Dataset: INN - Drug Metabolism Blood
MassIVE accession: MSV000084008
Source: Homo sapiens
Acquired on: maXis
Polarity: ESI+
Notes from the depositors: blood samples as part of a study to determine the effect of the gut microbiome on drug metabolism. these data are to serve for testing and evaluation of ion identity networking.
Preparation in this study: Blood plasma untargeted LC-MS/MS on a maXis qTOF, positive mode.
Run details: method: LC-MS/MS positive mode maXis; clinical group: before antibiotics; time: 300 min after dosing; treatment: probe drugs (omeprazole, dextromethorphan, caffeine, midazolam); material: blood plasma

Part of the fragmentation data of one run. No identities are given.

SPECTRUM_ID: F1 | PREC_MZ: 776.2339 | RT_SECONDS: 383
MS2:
[110.0731,23]
[116.0694,10]
[184.0732,34]
[197.9950,10]
[223.0671,43]
[224.0565,12]
[241.0778,12]
[266.9996,15]
[268.9920,13]
[281.0474,24]
[283.2705,12]
[286.9915,11]
[287.0116,11]
[298.0870,14]
[299.0554,24]
[299.1228,12]
[341.0094,11]
[355.0684,100]
[356.0638,30]
[358.0535,10]
[359.0273,11]
[371.0981,52]
[372.1078,23]
[373.1082,23]
[391.0963,13]
[415.0245,10]
[417.0252,12]
[429.0889,52]
[430.0944,11]
[432.0751,15]
[433.0333,11]
[445.1255,24]
[503.0937,19]
[520.1453,20]
[521.4855,11]
[554.8206,11]
$$$$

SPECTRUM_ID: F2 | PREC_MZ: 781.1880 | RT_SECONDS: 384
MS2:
[124.0884,5]
[149.0422,3]
[184.0748,6]
[223.0561,4]
[267.0134,3]
[281.0496,8]
[282.0519,3]
[285.0129,5]
[297.0804,6]
[298.0875,4]
[299.0677,4]
[300.0622,5]
[301.0641,6]
[341.0214,5]
[355.0706,15]
[356.0692,6]
[357.0710,15]
[358.0710,4]
[359.0284,6]
[362.2304,3]
[371.1013,9]
[372.0992,11]
[373.1038,10]
[374.0865,4]
[375.0919,4]
[416.0321,3]
[429.0903,8]
[431.0919,3]
[445.1182,7]
[446.1199,5]
[446.7505,3]
[447.1215,6]
[504.1057,6]
[505.1099,5]
[520.1489,3]
[781.1884,100]
$$$$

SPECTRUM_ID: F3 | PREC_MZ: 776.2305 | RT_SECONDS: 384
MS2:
[184.0727,19]
[207.0323,9]
[223.0631,26]
[223.0874,7]
[224.0654,17]
[225.0450,16]
[267.0001,12]
[281.0550,28]
[285.0088,15]
[286.0039,11]
[297.0827,25]
[299.0619,36]
[340.9489,7]
[341.0185,15]
[342.0176,13]
[355.0678,100]
[356.0676,25]
[357.0707,25]
[359.0314,38]
[360.0285,10]
[371.1002,76]
[372.1008,31]
[373.0876,12]
[374.0988,8]
[389.1091,10]
[416.0291,8]
[429.0892,60]
[430.0841,10]
[431.0872,15]
[445.1215,47]
[446.1177,14]
[502.8394,8]
[503.1129,23]
[504.1049,17]
[519.1439,22]
[776.2303,15]
$$$$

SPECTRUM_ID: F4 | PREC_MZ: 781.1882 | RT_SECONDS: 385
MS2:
[116.1061,3]
[167.0590,3]
[223.0627,4]
[281.0554,3]
[282.0499,3]
[297.0824,5]
[298.0760,2]
[299.0646,7]
[300.0616,7]
[301.0608,2]
[355.0693,15]
[356.0651,9]
[357.0656,5]
[358.0726,3]
[359.0339,5]
[359.0603,3]
[360.0217,5]
[361.0310,5]
[371.1032,15]
[372.1026,7]
[373.0962,7]
[374.1017,3]
[429.0974,6]
[430.0977,3]
[431.0857,5]
[445.1169,3]
[446.1127,3]
[447.1358,6]
[503.1094,4]
[504.1067,5]
[505.1252,4]
[506.0987,3]
[607.3954,4]
[663.4561,4]
[777.2181,3]
[781.1869,100]
$$$$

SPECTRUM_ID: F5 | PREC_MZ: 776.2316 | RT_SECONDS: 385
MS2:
[147.0654,10]
[167.0556,9]
[184.0793,10]
[205.0057,7]
[223.0330,12]
[223.0644,23]
[266.9997,11]
[281.0484,48]
[285.0157,10]
[287.0042,8]
[289.0233,9]
[298.0913,8]
[299.0612,29]
[300.0690,13]
[301.0572,9]
[342.0191,10]
[355.0694,100]
[356.0680,43]
[357.0658,22]
[358.0759,8]
[359.0408,8]
[360.0439,11]
[361.0285,10]
[371.1011,73]
[372.0997,36]
[373.0988,19]
[429.0849,41]
[430.0919,10]
[445.1193,29]
[446.1192,26]
[447.1159,18]
[503.1122,13]
[504.1169,15]
[521.1282,8]
[609.3318,8]
[776.2419,11]
$$$$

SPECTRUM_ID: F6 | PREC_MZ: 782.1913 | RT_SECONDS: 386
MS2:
[124.0887,29]
[149.0416,6]
[184.0725,25]
[190.9106,6]
[208.0291,7]
[256.8142,6]
[281.0012,9]
[281.0569,6]
[283.0477,6]
[285.8218,5]
[301.0526,7]
[302.0557,6]
[341.0132,5]
[343.0048,6]
[355.0714,18]
[356.0745,10]
[357.0651,16]
[359.0290,5]
[371.1021,16]
[373.1028,21]
[376.0670,6]
[430.0768,6]
[432.0890,6]
[445.1189,7]
[447.1183,9]
[452.0002,5]
[494.4918,5]
[496.2907,8]
[505.1175,6]
[523.2269,6]
[551.3249,5]
[607.3907,9]
[663.4475,11]
[778.2427,8]
[780.5463,5]
[782.1872,100]
$$$$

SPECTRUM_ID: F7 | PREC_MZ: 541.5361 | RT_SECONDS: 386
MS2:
[190.9035,26]
[210.8839,41]
[241.9995,30]
[256.2649,69]
[257.2667,35]
[258.2679,29]
[261.1087,27]
[282.2830,91]
[283.2615,59]
[283.2900,77]
[284.2957,30]
[284.8107,18]
[300.3212,31]
[311.3047,21]
[313.1119,25]
[367.2250,27]
[371.8243,23]
[382.3412,29]
[401.1833,28]
[470.7495,26]
[502.8879,29]
[538.4313,23]
[538.4677,24]
[538.5493,45]
[539.4196,25]
[539.5401,100]
[541.5376,98]
$$$$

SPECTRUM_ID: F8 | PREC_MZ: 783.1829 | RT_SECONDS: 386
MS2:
[123.0916,24]
[124.0864,24]
[146.9824,7]
[184.0740,43]
[194.1128,5]
[223.0709,4]
[266.2949,5]
[282.0599,4]
[283.0487,6]
[299.0642,6]
[301.0672,5]
[337.2686,4]
[344.0198,5]
[355.0684,7]
[356.0916,5]
[372.0386,8]
[429.0775,4]
[430.0873,5]
[439.1989,6]
[447.1308,7]
[471.2036,4]
[495.2602,6]
[524.2921,5]
[557.0168,6]
[612.9244,5]
[616.8456,5]
[663.4608,19]
[664.4687,10]
[681.5905,4]
[741.9744,5]
[780.1792,5]
[780.3140,4]
[780.7212,8]
[781.1871,100]
[781.2839,5]
[783.1868,76]
$$$$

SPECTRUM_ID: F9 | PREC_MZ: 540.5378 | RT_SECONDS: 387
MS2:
[160.9819,4]
[189.0160,6]
[254.2492,7]
[256.2632,6]
[256.9247,5]
[257.2567,6]
[270.9847,7]
[273.9477,5]
[281.2973,25]
[282.2815,100]
[283.2919,29]
[284.2927,10]
[295.1794,6]
[299.3049,38]
[300.3006,10]
[315.0336,6]
[340.4082,7]
[427.2623,7]
[463.2180,4]
[499.2726,5]
[519.5214,8]
[537.5327,26]
[538.3503,5]
[538.5302,22]
[538.6343,4]
[540.5342,42]
$$$$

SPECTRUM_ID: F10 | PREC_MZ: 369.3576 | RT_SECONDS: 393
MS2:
[81.0704,85]
[105.0688,65]
[109.1025,42]
[123.1157,51]
[135.1169,83]
[151.1525,42]
[161.1324,83]
[187.0679,28]
[187.1448,89]
[190.1702,51]
[193.1956,65]
[209.0903,68]
[219.2103,37]
[229.2004,35]
[233.2247,49]
[241.1925,38]
[257.2302,37]
[281.0489,49]
[285.0198,60]
[367.2552,100]
$$$$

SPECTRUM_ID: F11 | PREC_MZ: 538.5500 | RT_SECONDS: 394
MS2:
[132.9818,6]
[135.0018,8]
[178.0825,6]
[197.0773,5]
[237.2237,5]
[251.0465,8]
[264.2690,5]
[281.2939,38]
[282.2797,100]
[283.2800,20]
[284.2944,5]
[284.8055,8]
[299.2652,5]
[299.3081,44]
[300.3026,21]
[310.3059,5]
[311.2950,11]
[313.8137,6]
[369.2131,6]
[372.1756,6]
[403.3254,6]
[422.2603,5]
[426.7978,5]
[431.1639,6]
[441.1854,4]
[453.4039,4]
[471.7804,4]
[519.5292,6]
[536.1376,8]
$$$$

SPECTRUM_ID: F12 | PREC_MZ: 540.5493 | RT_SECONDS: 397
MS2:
[209.1360,5]
[244.1355,7]
[254.2529,8]
[256.2569,5]
[258.8911,5]
[279.0912,4]
[281.2999,14]
[282.2811,100]
[283.2837,36]
[284.2961,7]
[299.3093,34]
[300.3117,21]
[311.2929,17]
[327.3355,5]
[353.1685,5]
[378.1589,4]
[381.7903,4]
[390.4048,4]
[483.2715,6]
[506.5005,4]
[537.2651,6]
[537.5352,29]
[538.5424,35]
$$$$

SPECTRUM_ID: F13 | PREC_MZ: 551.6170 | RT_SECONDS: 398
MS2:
[217.0970,52]
[238.1254,81]
[299.3245,83]
[299.3625,71]
[338.1317,100]
[363.1534,60]
[458.3340,79]
[487.5260,76]
[512.3851,50]
[535.5359,71]
[548.6172,43]
[549.3185,81]
[549.5255,76]
[549.6176,67]
[550.0140,64]
$$$$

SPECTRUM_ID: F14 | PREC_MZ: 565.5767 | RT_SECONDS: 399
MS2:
[90.9758,11]
[168.0772,10]
[257.1076,8]
[267.2627,12]
[269.1852,10]
[281.2893,18]
[282.2791,78]
[283.2851,24]
[284.2955,6]
[299.3038,41]
[300.3094,11]
[302.2499,8]
[309.3304,24]
[310.3124,40]
[311.3143,7]
[327.3346,28]
[328.3415,8]
[330.2562,8]
[345.9416,7]
[347.2917,9]
[349.1724,10]
[399.2077,7]
[413.3310,6]
[415.1818,7]
[447.3458,10]
[531.2482,6]
[548.5590,8]
[552.4664,11]
[562.3924,9]
[562.5316,5]
[563.4000,11]
[563.5214,5]
[563.5653,9]
[565.5715,100]
$$$$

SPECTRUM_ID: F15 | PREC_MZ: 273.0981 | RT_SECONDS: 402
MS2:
[90.0532,52]
[254.2463,82]
[271.1629,43]
[271.3185,100]
$$$$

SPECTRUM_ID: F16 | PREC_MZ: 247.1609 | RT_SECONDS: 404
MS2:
[88.0717,5]
[107.0621,9]
[124.0421,8]
[124.0860,100]
[125.0935,7]
[129.9435,6]
[148.0819,7]
[206.1385,8]
[235.9006,6]
[240.8752,8]
$$$$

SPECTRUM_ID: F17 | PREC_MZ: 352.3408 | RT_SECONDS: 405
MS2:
[75.0262,14]
[87.0654,5]
[91.0598,5]
[93.0379,11]
[97.0861,4]
[99.0618,6]
[102.1004,7]
[105.0737,10]
[111.1148,5]
[125.1199,4]
[129.1067,6]
[145.1030,6]
[157.1414,5]
[161.1398,5]
[165.1413,8]
[203.1892,7]
[245.0854,4]
[259.2379,6]
[285.2607,5]
[329.3247,100]
[330.3330,13]
[335.2936,7]
[336.3563,6]
[349.2078,5]
[350.2113,6]
[352.3358,36]
$$$$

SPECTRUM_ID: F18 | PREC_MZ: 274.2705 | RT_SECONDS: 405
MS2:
[230.1437,100]
$$$$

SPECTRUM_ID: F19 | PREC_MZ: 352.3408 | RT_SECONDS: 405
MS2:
[75.0250,19]
[79.0394,7]
[81.0685,8]
[87.0614,10]
[97.1021,15]
[115.0942,7]
[125.1371,10]
[127.0926,12]
[128.0944,11]
[129.1127,10]
[133.1078,14]
[147.1181,9]
[152.0737,5]
[153.1128,8]
[157.1428,13]
[161.1345,10]
[167.1730,8]
[175.1535,7]
[178.9409,7]
[189.1645,10]
[217.1220,7]
[218.2078,8]
[235.2024,12]
[245.2314,9]
[251.2763,7]
[252.2813,7]
[273.2602,5]
[287.2735,6]
[309.1277,7]
[309.2957,6]
[311.3142,8]
[329.3271,100]
[329.6570,11]
[330.3277,26]
[331.3327,7]
[352.3405,71]
$$$$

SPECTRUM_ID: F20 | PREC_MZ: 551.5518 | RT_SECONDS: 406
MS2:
[261.0372,36]
[267.2817,56]
[269.2661,25]
[280.2592,30]
[285.2988,33]
[296.2993,58]
[297.3079,42]
[298.3544,85]
[299.3036,50]
[299.3613,33]
[313.3132,67]
[390.9919,20]
[414.2962,26]
[435.0150,21]
[494.0058,33]
[538.7857,26]
[548.5992,24]
[549.3116,19]
[551.5508,100]
$$$$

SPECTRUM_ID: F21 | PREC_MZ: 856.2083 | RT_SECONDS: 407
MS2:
[146.1412,5]
[147.0594,6]
[221.0839,8]
[229.0545,5]
[267.9992,12]
[270.9839,5]
[281.0495,14]
[285.0176,9]
[287.0158,6]
[298.0652,12]
[298.0954,6]
[299.0610,13]
[300.0587,6]
[301.0576,6]
[305.8718,8]
[342.0215,5]
[342.7628,6]
[355.0694,11]
[356.0672,21]
[357.0686,5]
[360.0327,6]
[371.1040,9]
[372.0973,29]
[373.1001,27]
[373.1381,9]
[376.9842,6]
[430.1033,6]
[431.0813,10]
[432.0735,8]
[445.1059,6]
[446.1129,7]
[447.0602,6]
[447.1237,13]
[520.1312,5]
[819.1578,5]
[856.2036,100]
$$$$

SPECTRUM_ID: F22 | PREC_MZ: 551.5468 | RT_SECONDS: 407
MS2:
[268.2545,45]
[282.2787,49]
[282.3016,64]
[283.2254,36]
[285.2970,38]
[295.3125,100]
[296.2920,72]
[296.3336,42]
[298.3409,49]
[299.1251,32]
[313.3175,45]
[327.3523,70]
[392.2740,40]
[397.7861,62]
[415.0199,53]
[450.2469,38]
[473.3720,57]
[477.1919,57]
[489.3914,34]
[510.2875,32]
[538.9654,89]
[548.0735,64]
[549.5258,42]
[551.5497,57]
$$$$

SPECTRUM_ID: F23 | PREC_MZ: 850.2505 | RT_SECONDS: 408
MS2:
[149.0452,6]
[167.0580,9]
[207.0310,12]
[223.0648,17]
[239.0964,8]
[266.9929,9]
[281.0538,16]
[283.0522,8]
[285.0067,8]
[297.0864,9]
[298.0787,10]
[299.0565,21]
[315.0897,6]
[340.9758,6]
[341.0191,22]
[355.0700,100]
[356.0675,18]
[357.0768,9]
[359.0254,28]
[361.0182,9]
[371.1035,88]
[372.1022,41]
[373.0977,21]
[416.0363,9]
[429.0898,28]
[430.0885,7]
[431.0851,16]
[445.1170,31]
[446.1220,22]
[447.1122,8]
[449.1222,9]
[503.1096,24]
[504.1163,7]
[522.1389,6]
[815.2341,10]
[850.2531,10]
$$$$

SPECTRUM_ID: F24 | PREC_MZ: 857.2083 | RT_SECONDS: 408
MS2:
[149.0409,6]
[197.1205,15]
[214.1578,6]
[223.0665,5]
[286.0071,6]
[356.0707,7]
[360.0346,11]
[371.0936,4]
[417.0438,5]
[431.0909,11]
[446.1279,5]
[507.1141,4]
[842.4726,4]
[853.6898,5]
[854.9160,5]
[855.1400,8]
[855.2112,100]
[857.2107,51]
$$$$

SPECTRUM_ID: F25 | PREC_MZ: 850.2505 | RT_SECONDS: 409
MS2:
[184.0743,4]
[207.0277,6]
[221.0851,4]
[223.0645,8]
[226.0396,9]
[239.1000,5]
[267.0021,15]
[281.0496,30]
[285.0081,14]
[287.0034,4]
[297.0834,12]
[299.0607,19]
[300.0666,5]
[301.0577,11]
[339.0341,6]
[355.0721,61]
[356.0669,23]
[357.0688,17]
[358.0644,10]
[359.0302,9]
[360.0299,6]
[371.1010,100]
[372.1012,24]
[373.0906,21]
[374.1065,9]
[420.1715,4]
[429.0930,20]
[430.0890,17]
[445.0505,4]
[445.1202,25]
[446.1251,19]
[447.1152,16]
[519.1436,10]
[579.1122,6]
[635.0054,5]
[817.2176,10]
$$$$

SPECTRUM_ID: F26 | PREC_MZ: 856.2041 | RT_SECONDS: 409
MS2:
[147.0540,14]
[209.0101,8]
[223.0638,13]
[240.1028,10]
[241.0851,14]
[243.0652,8]
[281.0483,9]
[283.0529,24]
[300.1433,9]
[301.0528,11]
[339.1663,10]
[343.0136,12]
[355.0690,17]
[356.0687,32]
[357.0677,32]
[359.0452,14]
[360.0354,8]
[371.1010,22]
[372.0986,24]
[373.0991,37]
[375.1077,11]
[429.0891,15]
[431.0733,16]
[432.0866,9]
[444.1921,10]
[446.1042,9]
[446.1290,9]
[447.0817,8]
[447.1153,21]
[505.1100,21]
[520.1441,8]
[580.1594,10]
[792.9612,8]
[803.5934,10]
[853.2411,8]
[856.2104,100]
$$$$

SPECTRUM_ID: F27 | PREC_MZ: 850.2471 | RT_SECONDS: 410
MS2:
[207.0276,8]
[221.0934,11]
[223.0631,35]
[224.0679,14]
[225.0447,14]
[266.9969,11]
[269.0048,8]
[281.0513,34]
[297.0814,19]
[299.0563,27]
[341.0204,10]
[341.9973,11]
[343.0060,8]
[355.0692,76]
[356.0725,29]
[357.0726,14]
[358.0673,9]
[359.0329,10]
[366.1703,7]
[371.1021,100]
[372.0994,31]
[373.1020,24]
[390.1040,7]
[429.0897,16]
[430.0915,25]
[445.1239,43]
[446.1168,16]
[447.1198,24]
[448.1231,15]
[464.1566,9]
[505.1108,7]
[519.1358,12]
[520.1276,8]
[522.1460,9]
[846.6428,10]
[850.2474,15]
$$$$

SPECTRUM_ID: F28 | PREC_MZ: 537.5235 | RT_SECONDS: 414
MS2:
[81.0687,10]
[237.1034,6]
[254.8967,14]
[281.2920,52]
[282.2767,100]
[283.2719,23]
[284.2600,11]
[285.8089,10]
[299.2772,8]
[299.3065,65]
[300.3180,26]
[330.8511,11]
[377.1879,8]
[385.0673,9]
[415.9320,6]
[423.1790,12]
[479.2185,7]
[489.7987,10]
[507.8176,7]
[519.5092,8]
[524.4129,6]
[535.4330,14]
$$$$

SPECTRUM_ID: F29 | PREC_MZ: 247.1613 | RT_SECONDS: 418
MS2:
[124.0874,100]
[125.0882,12]
[165.1122,5]
[189.1105,4]
$$$$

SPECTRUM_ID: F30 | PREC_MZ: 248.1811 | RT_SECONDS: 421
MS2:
[124.0874,100]
[148.0871,10]
[206.1432,8]
[208.1080,5]
[248.1776,7]
$$$$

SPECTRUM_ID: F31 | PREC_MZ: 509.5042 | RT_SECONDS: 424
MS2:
[125.0970,6]
[183.0329,8]
[226.2137,16]
[243.2420,11]
[253.2670,23]
[254.2502,42]
[256.2652,21]
[271.2727,16]
[272.2786,22]
[281.2953,21]
[282.2828,39]
[283.2801,25]
[299.3087,35]
[300.3010,7]
[301.3242,4]
[303.1628,6]
[304.2584,4]
[310.3020,10]
[327.3465,4]
[339.1631,4]
[420.8728,5]
[427.1700,6]
[507.3375,9]
[509.5025,100]
$$$$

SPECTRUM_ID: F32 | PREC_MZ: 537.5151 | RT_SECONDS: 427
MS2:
[119.0887,9]
[281.2952,16]
[282.2779,100]
[283.2863,27]
[287.9146,10]
[299.3114,18]
[311.3015,8]
[319.3071,6]
[326.8717,6]
[328.3196,9]
[347.1652,12]
[359.8220,6]
[471.7805,11]
[475.0677,8]
[489.8175,13]
[500.9405,7]
[516.0173,5]
[531.9886,11]
$$$$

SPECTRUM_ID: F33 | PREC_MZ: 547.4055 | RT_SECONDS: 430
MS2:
[305.1241,51]
[348.3387,17]
[376.1526,42]
[407.1046,20]
[489.3404,26]
[490.3853,17]
[490.4453,48]
[545.3950,100]
[547.4069,24]
$$$$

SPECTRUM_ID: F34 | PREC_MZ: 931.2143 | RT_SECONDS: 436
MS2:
[223.0577,7]
[225.0626,12]
[263.1872,13]
[281.0605,17]
[282.0487,11]
[299.0580,9]
[299.0844,11]
[301.0576,7]
[342.0114,8]
[355.0639,17]
[356.0151,7]
[356.0750,16]
[358.0634,8]
[360.0114,17]
[361.0309,21]
[372.1014,22]
[373.0966,11]
[429.0909,10]
[430.0669,6]
[432.0506,15]
[433.0941,7]
[435.0466,12]
[446.1204,12]
[447.1308,10]
[505.1303,10]
[865.0203,15]
[867.4932,6]
[913.6402,10]
[927.2825,13]
[928.2626,6]
[929.2230,100]
[931.2225,69]
$$$$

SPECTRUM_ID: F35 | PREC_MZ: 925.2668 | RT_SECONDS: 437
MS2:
[209.0305,8]
[218.1340,9]
[222.0815,12]
[223.0644,28]
[247.1710,7]
[281.0515,14]
[282.0479,7]
[283.0542,7]
[295.0938,9]
[297.0916,11]
[299.0671,14]
[339.0372,8]
[340.1338,14]
[341.0139,11]
[342.0194,10]
[355.0707,83]
[356.0792,18]
[359.0334,29]
[360.0425,15]
[369.1238,8]
[371.1029,100]
[372.1037,50]
[373.0962,31]
[429.0864,64]
[430.0871,38]
[431.0991,7]
[445.1200,53]
[446.1199,21]
[447.1230,9]
[448.1238,16]
[519.8635,9]
[651.1254,8]
[655.1619,7]
[890.2487,13]
[891.2324,7]
[925.2796,10]
$$$$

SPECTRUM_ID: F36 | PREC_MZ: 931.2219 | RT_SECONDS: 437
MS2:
[186.1319,12]
[272.2566,14]
[282.0500,6]
[285.0115,12]
[289.0165,9]
[301.0607,14]
[341.0168,6]
[355.0686,19]
[356.0630,6]
[357.0283,6]
[357.0772,13]
[358.0132,7]
[358.0680,22]
[359.0832,9]
[360.9503,6]
[369.1422,19]
[372.1110,27]
[373.1035,16]
[374.1071,8]
[432.0666,11]
[433.0936,8]
[434.0848,18]
[446.1201,8]
[447.1605,13]
[451.0985,6]
[520.1550,9]
[652.1458,6]
[869.7529,6]
[892.2053,6]
[926.8748,6]
[927.2182,7]
[927.2697,5]
[928.2541,6]
[929.1083,6]
[929.2290,100]
[931.2242,50]
$$$$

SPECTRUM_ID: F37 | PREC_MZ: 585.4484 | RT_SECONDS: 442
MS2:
[184.8889,4]
[225.8796,6]
[254.2650,7]
[283.2854,6]
[311.3068,6]
[326.3226,6]
[457.2882,7]
[461.0156,3]
[479.2996,5]
[528.7025,9]
[548.4980,4]
[564.5637,5]
[582.3737,4]
[582.5283,6]
[583.2562,4]
[583.3973,11]
[585.4465,100]
$$$$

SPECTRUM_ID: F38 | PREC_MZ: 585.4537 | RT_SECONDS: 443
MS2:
[90.9684,6]
[178.9774,9]
[229.1468,9]
[240.1263,8]
[249.0501,9]
[281.2992,11]
[308.2857,9]
[311.2970,12]
[416.0663,8]
[511.2432,10]
[523.3568,5]
[529.3817,13]
[529.6494,6]
[537.5267,5]
[538.5364,7]
[541.1180,6]
[557.4681,8]
[585.4492,100]
$$$$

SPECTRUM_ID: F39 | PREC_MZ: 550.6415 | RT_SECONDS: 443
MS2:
[127.0770,100]
[157.0144,75]
[177.1176,53]
[216.9240,35]
[298.3362,53]
[309.3175,69]
[372.0204,51]
[377.1729,47]
[515.0615,51]
$$$$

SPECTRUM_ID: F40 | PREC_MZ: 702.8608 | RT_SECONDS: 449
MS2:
[90.9760,7]
[158.9647,42]
[216.9256,21]
[226.9510,100]
[244.9280,10]
[246.9481,8]
[248.1401,6]
[362.9312,13]
[425.8416,6]
[430.9164,39]
[495.2554,11]
[498.8938,19]
[499.9069,10]
[502.8617,5]
[564.8138,11]
[566.8795,17]
[567.6851,10]
[568.1074,8]
[569.8856,6]
[570.7419,7]
[593.1482,10]
[689.3444,10]
$$$$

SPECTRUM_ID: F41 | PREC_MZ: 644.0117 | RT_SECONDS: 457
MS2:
[141.9585,9]
[248.8975,5]
[253.9000,6]
[276.8758,9]
[277.0087,7]
[297.9133,7]
[326.2629,11]
[330.9710,6]
[336.8108,7]
[342.7922,6]
[361.7478,10]
[363.7408,7]
[384.2436,7]
[397.7379,8]
[444.6905,12]
[546.7738,6]
[573.8125,7]
[574.2055,9]
[578.0377,6]
[593.7900,6]
[599.6216,9]
[603.5818,6]
[618.6252,7]
[644.0086,100]
$$$$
